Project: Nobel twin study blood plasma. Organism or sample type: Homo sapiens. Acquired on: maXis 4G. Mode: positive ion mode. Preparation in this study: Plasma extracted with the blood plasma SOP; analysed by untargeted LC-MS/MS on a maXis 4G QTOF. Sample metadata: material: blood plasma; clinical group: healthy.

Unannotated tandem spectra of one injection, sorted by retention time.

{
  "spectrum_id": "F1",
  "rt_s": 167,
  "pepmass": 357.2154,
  "peak_mz": [81.067, 84.083, 115.039, 123.116, 124.124, 143.096, 159.067, 202.107, 203.988, 204.961, 216.125, 227.104, 228.160, 238.111, 250.157, 299.145, 342.150, 357.215],
  "intensity": [859, 727, 1164, 903, 655, 5649, 1106, 975, 699, 844, 4482, 655, 931, 844, 7729, 1310, 1659, 9999]
}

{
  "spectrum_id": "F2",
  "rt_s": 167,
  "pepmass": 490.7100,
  "peak_mz": [110.073, 130.064, 137.006, 143.120, 159.073, 215.033, 220.057, 273.099, 290.929, 325.114, 352.020, 383.018, 385.921, 404.754, 410.163, 427.157, 483.723, 490.715],
  "intensity": [2229, 1455, 1610, 1083, 1393, 1207, 1455, 1610, 1269, 1424, 1207, 1610, 1177, 1610, 1517, 1733, 1300, 9999]
}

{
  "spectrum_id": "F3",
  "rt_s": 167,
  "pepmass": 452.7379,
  "peak_mz": [120.080, 192.116, 195.113, 207.111, 209.141, 237.139, 263.140, 264.144, 321.672, 350.166, 361.196, 361.695, 370.201, 370.703, 380.241, 408.238, 443.739, 452.737],
  "intensity": [1246, 541, 627, 433, 447, 740, 9999, 1258, 853, 641, 993, 970, 1864, 943, 523, 523, 776, 2481]
}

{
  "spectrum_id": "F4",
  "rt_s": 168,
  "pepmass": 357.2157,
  "peak_mz": [84.088, 99.044, 115.039, 123.117, 143.096, 159.065, 173.045, 202.110, 204.195, 216.125, 217.126, 242.143, 250.154, 253.973, 263.177, 291.196, 342.146, 357.215],
  "intensity": [538, 596, 1388, 2707, 2629, 1573, 420, 1827, 518, 3283, 1046, 440, 9999, 440, 430, 567, 489, 9608]
}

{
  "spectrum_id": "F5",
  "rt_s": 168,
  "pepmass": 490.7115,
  "peak_mz": [84.081, 115.040, 130.067, 171.000, 221.981, 243.057, 289.039, 325.112, 353.107, 353.197, 385.265, 396.007, 415.018, 432.100, 435.178, 457.106, 468.717, 490.709],
  "intensity": [1241, 1804, 1316, 1316, 1354, 1578, 1578, 2106, 1616, 1616, 1654, 1316, 1616, 1542, 1616, 1203, 1616, 9999]
}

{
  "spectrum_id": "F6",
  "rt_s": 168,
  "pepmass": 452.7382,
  "peak_mz": [120.082, 166.132, 172.109, 237.135, 254.161, 263.141, 264.144, 312.668, 350.169, 361.191, 361.698, 370.200, 370.698, 371.208, 408.239, 409.245, 443.730, 452.740],
  "intensity": [846, 406, 389, 731, 499, 9999, 2164, 689, 2063, 1222, 456, 1869, 735, 939, 655, 562, 1759, 5981]
}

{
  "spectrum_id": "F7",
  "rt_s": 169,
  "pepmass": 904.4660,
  "peak_mz": [167.054, 206.132, 277.181, 333.195, 379.121, 398.857, 403.470, 440.085, 525.151, 577.024, 605.439, 635.502, 686.809, 722.637, 768.007, 811.060, 855.981, 904.473],
  "intensity": [1871, 1675, 2413, 1576, 1576, 1527, 1871, 1428, 1527, 1478, 1527, 2710, 1675, 1871, 1822, 1822, 1723, 9999]
}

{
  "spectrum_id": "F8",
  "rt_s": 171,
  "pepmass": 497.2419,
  "peak_mz": [114.924, 120.081, 143.090, 154.125, 185.096, 207.112, 232.192, 255.129, 263.139, 267.129, 284.685, 291.184, 322.170, 432.330, 477.293, 479.219, 495.160, 497.242],
  "intensity": [641, 2937, 672, 1063, 687, 687, 656, 734, 9999, 828, 937, 797, 890, 750, 656, 703, 672, 2156]
}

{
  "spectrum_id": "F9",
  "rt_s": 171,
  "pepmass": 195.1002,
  "peak_mz": [81.070, 133.010, 135.045, 137.096, 140.901, 154.993, 161.016, 172.984, 173.988, 177.088, 184.938, 193.095, 195.098],
  "intensity": [1506, 540, 2393, 1583, 1313, 1081, 772, 2625, 1544, 1660, 425, 1236, 9999]
}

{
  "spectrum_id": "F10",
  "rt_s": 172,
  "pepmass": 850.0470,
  "peak_mz": [158.906, 168.068, 238.022, 245.941, 247.939, 267.923, 317.938, 374.933, 412.939, 471.949, 556.694, 675.980, 767.934, 807.911, 807.995, 808.997, 809.024, 850.058],
  "intensity": [1605, 1173, 1327, 1666, 1389, 1173, 1235, 1173, 1142, 2130, 1111, 1728, 1173, 1111, 9999, 1512, 1636, 2098]
}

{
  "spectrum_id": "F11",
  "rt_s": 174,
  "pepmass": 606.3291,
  "peak_mz": [132.082, 145.073, 159.093, 185.079, 201.122, 203.066, 361.690, 374.058, 391.219, 398.086, 404.671, 405.206, 504.992, 535.912, 541.289, 547.267, 604.813, 606.334],
  "intensity": [911, 818, 934, 1191, 864, 958, 1121, 841, 958, 911, 818, 1121, 1028, 818, 1121, 981, 888, 9999]
}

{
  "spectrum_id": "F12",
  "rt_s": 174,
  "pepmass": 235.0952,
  "peak_mz": [117.962, 120.999, 131.002, 133.970, 135.968, 137.130, 139.100, 149.063, 151.022, 153.042, 167.915, 175.030, 180.966, 193.111, 205.027, 214.018, 225.065, 235.096],
  "intensity": [1069, 1069, 520, 1561, 1156, 1445, 781, 781, 1561, 925, 607, 1445, 1532, 693, 1272, 896, 1243, 9999]
}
